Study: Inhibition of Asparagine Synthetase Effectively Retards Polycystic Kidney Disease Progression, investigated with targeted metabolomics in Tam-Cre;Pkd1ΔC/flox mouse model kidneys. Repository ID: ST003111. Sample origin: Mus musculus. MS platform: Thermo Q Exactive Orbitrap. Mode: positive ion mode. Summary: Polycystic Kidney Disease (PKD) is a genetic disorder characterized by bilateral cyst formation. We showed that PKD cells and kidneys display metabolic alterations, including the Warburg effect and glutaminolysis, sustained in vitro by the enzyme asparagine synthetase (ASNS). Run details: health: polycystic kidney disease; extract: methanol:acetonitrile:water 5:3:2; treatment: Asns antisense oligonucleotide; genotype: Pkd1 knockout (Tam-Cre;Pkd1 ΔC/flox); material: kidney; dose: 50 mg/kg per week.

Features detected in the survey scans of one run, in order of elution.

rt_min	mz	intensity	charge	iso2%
2.60	234.097	5.5e4	-	-
2.61	531.408	8.1e5	1	4
2.61	654.332	6.6e5	1	-
2.61	637.305	4.6e5	1	-
2.61	304.300	3.9e5	-	-
2.61	659.288	3.0e5	1	-
2.61	737.503	2.2e5	1	-
2.61	562.401	1.5e5	-	-
2.61	682.364	1.3e5	-	-
2.61	577.371	1.1e5	-	-
2.61	680.347	1.1e5	-	-
2.61	753.476	7.3e4	-	-
2.61	399.764	7.0e4	-	-
2.61	709.450	6.7e4	-	-
2.61	98.512	1.3e6	-	-
2.62	688.521	8.0e5	1	12
2.62	202.135	5.6e5	1	-
2.62	693.476	2.6e5	1	-
2.62	218.130	9.6e4	-	-
2.62	201.127	7.4e4	-	-
2.62	514.422	1.3e5	-	-
2.62	192.124	1.3e5	-	-
2.62	776.560	7.9e4	-	-
2.62	181.145	6.1e4	-	-
2.63	644.495	1.3e6	1	8
2.63	123.079	9.3e5	-	-
2.63	649.450	4.3e5	1	-
2.63	474.348	4.2e5	1	-
2.63	96.068	2.9e5	-	-
2.63	454.389	2.5e5	1	-
2.63	430.389	2.3e5	1	-
2.63	107.061	2.0e5	-	-
2.63	665.424	1.3e5	-	-
2.63	489.319	1.1e5	-	-
2.63	98.071	3.2e5	-	-
2.63	125.071	2.3e5	-	-
2.63	96.056	2.0e5	-	-
2.63	496.421	1.8e5	1	-
2.63	121.064	1.8e5	-	-
2.63	138.066	1.8e5	-	-
2.63	100.040	1.8e5	-	-
2.63	135.079	1.4e5	-	-
2.63	72.044	1.4e5	-	-
2.63	478.293	1.2e5	-	-
2.63	162.090	9.8e4	-	-
2.63	149.095	9.7e4	-	-
2.63	407.279	7.4e4	-	-
2.63	125.084	6.5e4	-	-
2.63	159.067	6.1e4	-	-
2.63	112.063	5.8e4	-	-
2.64	360.363	1.1e6	1	4
2.64	605.424	6.6e5	1	-
2.64	363.310	4.6e5	-	-
2.64	270.316	1.1e5	-	-
2.64	66.719	9.6e4	-	-
2.64	398.233	7.6e4	-	-
2.64	452.395	1.8e5	-	-
2.64	165.077	1.2e5	-	-
2.64	621.398	9.5e4	-	-
2.64	239.149	6.4e4	-	-
2.64	225.098	5.6e4	-	-
2.65	100.063	2.4e5	-	-
2.65	164.101	9.1e4	-	-
2.65	195.123	8.7e4	-	-
2.65	561.397	7.9e5	1	-
2.65	407.249	6.1e4	2	-
2.65	749.531	1.5e5	-	-
2.65	584.473	6.0e4	-	-
2.66	427.245	1.4e5	-	-
2.66	422.290	6.6e4	-	-
2.66	517.371	1.1e6	1	5
2.66	533.345	1.3e5	-	-
2.66	540.447	1.1e5	-	-
2.66	71.060	6.7e4	-	-
2.67	470.396	1.1e5	-	-
2.67	806.061	8.4e4	-	-
2.67	569.385	7.9e4	-	-
2.67	451.363	7.9e4	-	-
2.67	94.053	6.0e4	-	-
2.67	829.053	6.2e4	-	-
2.68	407.337	1.8e5	-	-
2.68	387.268	9.1e4	-	-
2.68	426.370	7.4e4	-	-
2.68	90.009	6.3e4	-	-
2.69	119.082	5.6e4	-	-
2.69	363.310	6.9e5	1	-
2.69	408.368	2.6e5	1	-
2.69	406.353	7.2e4	-	-
2.69	401.266	6.7e4	-	-
2.70	336.311	1.3e6	1	-
2.70	111.020	8.6e5	-	-
2.70	319.284	6.7e5	1	-
2.70	112.018	3.4e5	-	-
2.70	364.342	2.2e5	1	-
2.70	357.240	6.5e4	-	-
2.70	362.327	1.6e5	-	-
2.70	111.522	8.9e4	-	-
2.71	167.093	2.2e5	-	-
2.71	161.082	3.8e5	-	-
2.71	136.087	3.6e5	-	-
2.71	151.098	2.9e5	-	-
2.71	177.113	1.9e5	-	-
2.71	200.093	1.6e5	-	-
2.71	101.108	1.3e5	-	-
2.71	103.087	1.3e5	-	-
2.71	179.129	1.3e5	-	-
2.71	354.246	1.0e5	-	-
2.71	114.103	9.2e4	-	-
2.71	411.740	8.4e4	-	-
2.71	177.077	8.2e4	-	-
2.71	275.258	6.9e4	-	-
2.71	118.050	6.8e4	-	-
2.72	752.559	5.3e5	1	17
2.72	297.240	1.3e5	-	-
2.72	368.425	8.2e4	-	-
2.72	726.561	5.6e4	-	-
2.72	828.552	1.2e6	1	-
2.72	768.554	1.1e6	-	-
2.72	770.560	1.6e5	-	-
2.72	702.536	1.2e5	1	-
2.72	794.567	9.6e4	-	-
2.72	754.537	7.8e4	1	-
2.72	854.568	6.0e4	-	-
2.73	111.020	7.5e5	-	-
2.73	658.510	3.4e5	1	-
2.73	663.466	1.1e5	1	-
2.73	844.526	8.3e4	-	-
2.73	99.055	1.5e6	-	-
2.74	216.151	6.5e4	-	-
2.74	427.246	5.8e4	-	-
2.75	111.020	8.0e5	-	-
2.75	614.484	6.8e5	1	-
2.75	471.329	6.4e4	-	-
2.75	619.439	1.9e5	1	-
2.75	427.303	8.5e4	-	-
2.75	469.313	6.8e4	-	-
2.75	807.069	5.5e4	-	-
2.75	570.458	1.5e6	1	7
2.75	98.512	1.0e6	-	-
2.75	575.413	4.7e5	1	7
2.75	748.528	3.0e5	-	-
2.75	400.378	1.7e5	1	-
2.75	464.358	6.0e4	-	-
2.75	591.387	5.9e4	-	-
2.76	818.567	1.0e5	-	-
2.76	746.563	6.0e4	-	-
2.76	383.277	5.8e4	-	-
2.76	531.387	8.1e5	1	5
2.76	144.982	6.5e5	-	-
2.76	146.980	3.2e5	-	-
2.76	110.522	3.1e5	-	-
2.76	300.290	7.8e4	-	-
2.76	111.522	7.7e4	-	-
2.76	547.361	7.1e4	-	-
2.76	795.573	5.8e4	-	-
2.77	769.558	5.5e5	-	-
2.77	316.231	1.6e5	-	-
2.77	775.546	7.8e4	-	-
2.77	554.463	5.7e4	-	-
2.77	487.361	1.5e6	1	5
2.77	503.335	1.1e5	-	-
2.77	465.378	1.0e5	-	-
2.78	510.436	1.5e5	1	-
2.78	459.308	7.6e4	-	-
2.78	467.413	6.7e4	-	-
2.78	239.149	5.9e4	-	-
2.79	421.352	1.2e5	1	-
2.79	415.282	7.2e4	-	-
2.79	782.062	5.6e4	-	-
2.79	425.287	9.5e5	1	-
2.79	377.326	6.4e5	1	-
2.79	179.093	5.8e5	1	-
2.79	420.332	5.6e5	1	-
2.79	422.384	3.6e5	1	-
2.79	166.097	3.0e5	-	-
2.79	100.063	2.9e5	-	-
2.79	148.087	1.7e5	-	-
2.79	195.123	1.4e5	-	-
2.79	420.368	1.2e5	-	-
2.79	448.363	1.1e5	-	-
2.79	181.108	7.9e4	-	-
2.79	464.395	6.8e4	-	-
2.79	403.305	6.6e4	-	-
2.79	441.261	6.0e4	-	-
2.80	163.098	9.1e5	1	-
2.80	355.282	8.5e5	-	-
2.80	149.082	3.6e5	-	-
2.80	202.109	2.5e5	-	-
2.80	466.410	2.3e5	-	-
2.80	167.093	2.1e5	-	-
2.80	174.090	1.4e5	-	-
2.80	376.342	1.3e5	-	-
2.80	190.109	1.3e5	-	-
2.80	178.109	1.1e5	-	-
2.80	446.348	9.7e4	-	-
2.80	361.222	9.1e4	-	-
2.80	220.119	7.1e4	-	-
2.80	159.067	6.3e4	-	-
2.80	171.138	6.2e4	-	-
2.80	795.601	5.8e4	-	-
2.80	97.076	9.7e5	1	-
2.80	126.103	7.5e5	-	-
2.80	129.122	6.3e4	-	-
2.81	123.079	8.4e5	-	-
2.81	176.106	2.6e5	-	-
2.81	96.056	2.4e5	-	-
2.81	140.118	1.8e5	-	-
2.81	135.079	1.5e5	-	-
2.81	114.103	1.1e5	-	-
2.81	149.095	9.5e4	-	-
2.81	202.078	8.3e5	-	-
2.81	161.082	3.0e5	-	-
2.81	311.256	7.9e4	-	-
2.81	225.098	6.8e4	-	-
2.81	396.359	6.3e4	-	-
2.82	378.358	1.6e5	-	-
2.82	71.060	6.7e4	-	-
2.82	111.020	8.0e5	-	-
2.83	350.326	7.5e5	1	-
2.83	333.300	2.1e5	1	-
2.83	356.285	1.9e5	-	-
2.83	554.176	2.5e5	1	-
2.83	371.101	7.7e4	-	-
2.83	559.131	6.6e4	-	-
2.83	565.411	5.9e4	-	-
2.84	450.379	3.0e5	1	-
2.84	543.398	7.3e4	2	-
2.84	126.103	7.3e5	-	-
2.84	95.061	5.2e5	-	-
2.84	114.074	3.0e5	-	-
2.84	138.103	2.8e5	-	-
2.84	70.065	1.9e5	-	-
2.84	137.082	1.0e5	-	-
2.84	123.055	9.9e4	-	-
2.84	142.134	8.6e4	-	-
2.84	112.063	7.4e4	-	-
2.84	141.066	7.4e4	-	-
2.84	177.077	6.3e4	-	-
2.84	112.095	6.0e4	-	-
2.84	114.066	5.6e4	-	-
2.85	774.543	1.4e5	-	-
2.85	762.507	7.5e4	-	-
2.86	521.385	9.6e4	2	-
2.86	523.862	6.3e4	-	-
2.87	269.226	7.1e5	1	-
2.87	286.229	7.1e5	1	-
2.87	151.098	3.1e5	-	-
2.87	499.372	1.2e5	2	-
2.87	319.227	9.6e4	-	-
2.87	530.324	6.1e4	-	-
2.87	255.211	1.0e5	-	-
2.87	358.238	6.8e4	-	-
2.87	501.849	6.6e4	2	-
2.88	738.507	2.3e5	1	-
2.88	176.093	6.9e4	-	-
2.88	136.087	3.2e5	-	-
2.88	134.071	9.1e4	-	-
2.88	188.093	8.8e4	-	-
2.88	147.067	7.5e4	-	-
2.88	479.836	6.9e4	2	-
2.88	135.067	5.9e4	-	-
2.88	477.358	1.3e5	2	-
2.89	96.068	3.5e5	-	-
2.89	103.087	1.1e5	-	-
2.89	86.060	7.3e4	-	-
2.90	457.823	9.1e4	2	-
2.90	111.522	6.0e4	-	-
2.90	455.345	7.0e4	-	-
2.92	628.500	1.2e5	-	-
2.92	232.182	5.5e4	-	-
2.92	111.020	6.9e5	-	-
2.93	584.473	2.6e5	1	-
2.93	804.605	9.6e4	1	-
2.93	747.610	5.9e4	-	-
2.94	720.591	6.2e4	-	-
2.95	540.447	5.7e5	1	-
2.95	256.263	2.6e5	1	-
2.95	545.403	1.6e5	1	-
2.95	454.293	9.0e4	-	-
2.95	778.575	7.5e4	-	-
2.95	765.534	5.6e4	-	-
2.95	110.071	1.3e6	-	-
2.95	128.118	1.2e6	-	-
2.95	97.076	1.1e6	-	-
2.95	101.071	1.0e6	-	-
2.95	131.082	2.4e5	-	-
2.95	142.098	1.5e5	-	-
2.95	87.055	1.0e5	-	-
2.95	119.082	9.6e4	-	-
2.96	501.376	4.0e5	1	-
2.96	496.421	8.3e5	1	6
2.96	716.552	2.6e5	1	-
2.97	721.507	8.5e4	1	-
2.97	452.395	9.5e5	1	4
2.97	457.350	8.4e5	1	-
2.97	282.279	1.5e5	1	-
2.97	104.107	1.0e5	-	-
2.97	408.368	1.1e6	1	3
2.97	413.324	7.1e5	1	4
2.97	672.526	3.8e5	1	13
2.97	391.342	2.1e5	1	-
2.97	436.400	1.3e5	1	-
2.97	677.481	1.0e5	1	-
2.97	111.522	9.5e4	-	-
2.97	480.426	8.2e4	-	-
2.98	110.071	1.2e6	-	-
2.98	101.035	6.7e5	-	-
2.98	98.071	3.2e5	-	-
2.98	100.063	2.5e5	-	-
2.99	347.316	8.7e4	-	-
2.99	628.500	5.2e5	1	7
2.99	369.297	5.0e5	1	-
2.99	364.342	4.3e5	1	-
2.99	151.098	2.0e5	-	-
2.99	633.455	1.6e5	1	-
2.99	392.373	1.2e5	-	-
2.99	390.358	9.2e4	-	-
2.99	456.405	8.8e4	-	-
3.00	330.246	9.1e5	1	5
3.00	325.271	5.7e4	-	-
3.01	584.473	5.8e5	1	7
3.01	589.429	1.7e5	1	-
3.02	96.068	3.1e5	-	-
3.02	108.068	1.5e5	-	-
3.02	540.447	7.0e5	1	6
3.02	545.403	2.3e5	1	-
3.02	111.522	5.6e4	-	-
3.04	496.421	6.0e5	1	6
3.04	627.102	7.5e4	3	-
3.04	629.088	6.8e4	-	-
3.04	501.376	3.4e5	1	-
3.05	100.063	2.6e5	-	-
3.06	452.395	5.9e5	1	3
3.06	457.350	5.3e5	1	-
3.06	226.180	1.2e5	-	-
3.06	228.196	8.7e4	-	-
3.06	612.427	7.1e4	3	-
3.06	354.337	6.7e4	-	-
3.06	356.262	4.0e5	1	-
3.06	413.324	6.3e5	1	-
3.06	408.368	5.7e5	1	-
3.06	391.342	1.3e5	1	-
3.06	597.751	1.1e5	3	-
3.06	599.403	1.0e5	-	-
3.06	770.512	6.5e4	-	-
3.07	480.308	9.1e4	-	-
3.07	139.123	5.9e4	-	-
3.07	126.103	9.0e5	-	-
3.07	125.107	1.6e5	-	-
3.07	584.728	7.5e4	3	-
3.07	583.076	7.1e4	3	-
3.08	87.092	1.3e6	-	-
3.08	128.118	1.1e6	-	-
3.08	97.076	1.0e6	-	-
3.08	111.092	7.6e5	-	-
3.08	95.061	5.3e5	-	-
3.08	112.087	4.9e5	-	-
3.08	153.113	4.8e5	1	-
3.08	70.065	3.3e5	-	-
3.08	138.103	2.5e5	-	-
3.08	100.040	2.1e5	-	-
3.08	101.108	1.5e5	-	-
3.08	194.140	1.1e5	-	-
3.08	117.066	1.1e5	-	-
3.08	114.103	1.1e5	-	-
3.08	142.134	7.6e4	-	-
3.08	139.098	7.5e4	-	-
3.08	568.400	7.4e4	3	-
3.08	166.134	6.5e4	-	-
3.08	147.067	5.6e4	-	-
3.08	68.049	7.1e4	-	-
3.09	570.052	6.5e4	3	-
3.09	621.099	5.9e4	3	-
3.09	369.297	3.8e5	1	-
3.09	364.342	3.2e5	1	-
3.09	606.423	7.0e4	-	-
3.10	347.316	1.7e5	1	-
3.10	553.725	9.1e4	3	-
3.10	788.557	9.0e4	1	-
3.10	608.075	6.6e4	3	-
3.10	163.098	9.6e5	-	-
3.10	814.573	4.7e5	1	10
3.10	161.082	3.5e5	-	-
3.10	175.098	1.9e5	-	-
3.10	135.079	1.5e5	-	-
3.10	152.082	1.3e5	-	-
3.10	840.588	1.2e5	1	-
3.10	754.536	7.1e4	-	-
3.10	555.377	6.3e4	3	-
3.11	539.050	1.1e5	3	-
3.11	856.584	1.1e5	1	-
3.11	591.748	8.1e4	3	-
3.11	429.373	8.0e4	-	-
3.11	110.522	1.3e5	-	-
3.11	226.180	8.6e4	-	-
3.11	540.702	8.0e4	3	-
3.11	244.191	7.0e4	-	-
3.11	429.319	6.1e4	-	-
3.11	799.558	6.1e4	2	-
3.11	388.394	5.6e4	-	-
